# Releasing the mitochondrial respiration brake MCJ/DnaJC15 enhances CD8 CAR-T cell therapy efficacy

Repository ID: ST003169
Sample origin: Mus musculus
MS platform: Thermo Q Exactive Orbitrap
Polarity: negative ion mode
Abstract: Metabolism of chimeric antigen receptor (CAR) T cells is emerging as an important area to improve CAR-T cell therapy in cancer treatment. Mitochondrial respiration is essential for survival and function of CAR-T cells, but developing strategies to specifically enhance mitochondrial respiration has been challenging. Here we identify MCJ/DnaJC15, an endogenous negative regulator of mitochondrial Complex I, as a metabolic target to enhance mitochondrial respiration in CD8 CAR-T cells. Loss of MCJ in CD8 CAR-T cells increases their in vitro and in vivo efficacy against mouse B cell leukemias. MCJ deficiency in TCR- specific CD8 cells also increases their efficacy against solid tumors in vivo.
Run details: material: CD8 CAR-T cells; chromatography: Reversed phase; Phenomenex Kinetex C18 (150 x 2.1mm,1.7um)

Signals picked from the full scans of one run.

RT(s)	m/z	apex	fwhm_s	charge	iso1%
109	179.071	8.6e4	5	-	-
109	473.239	7.5e4	3	-	-
109	291.164	5.2e4	2	-	-
109	533.260	5.1e4	2	-	-
109	471.224	5.1e4	3	-	-
109	287.150	4.9e5	4	-	-
109	205.087	3.0e5	3	-	-
109	214.145	2.9e5	2	-	-
109	273.127	2.7e5	1	-	-
109	445.208	2.0e5	4	-	-
109	461.167	1.4e5	2	-	-
109	262.096	1.2e5	2	-	-
109	247.082	1.0e5	4	-	-
109	323.090	9.4e4	3	-	-
109	316.185	7.8e4	3	-	-
109	217.072	7.3e4	3	-	-
109	161.064	7.0e4	4	-	-
109	293.179	7.0e4	2	-	-
109	517.229	6.8e4	5	-	-
109	408.151	6.4e4	2	-	-
109	477.234	5.7e4	3	-	-
109	441.213	5.0e4	3	-	-
109	167.108	3.8e5	2	-	-
109	129.056	2.4e5	15	-	-
109	160.936	1.8e5	9	-	-
109	339.003	1.4e5	4	-	-
109	441.198	1.0e5	2	-	-
109	381.132	6.9e4	3	-	-
109	337.166	5.1e4	3	-	-
110	303.145	5.7e5	5	1	20
110	165.056	3.4e5	2	-	-
110	279.128	2.3e5	3	-	-
110	157.069	1.5e5	5	-	-
110	231.087	1.3e5	8	-	-
110	329.191	8.4e4	2	-	-
110	279.101	7.6e4	3	-	-
110	301.041	7.4e4	4	-	-
110	561.292	7.3e4	2	-	-
110	499.163	6.9e4	2	-	-
110	313.166	5.0e5	4	1	18
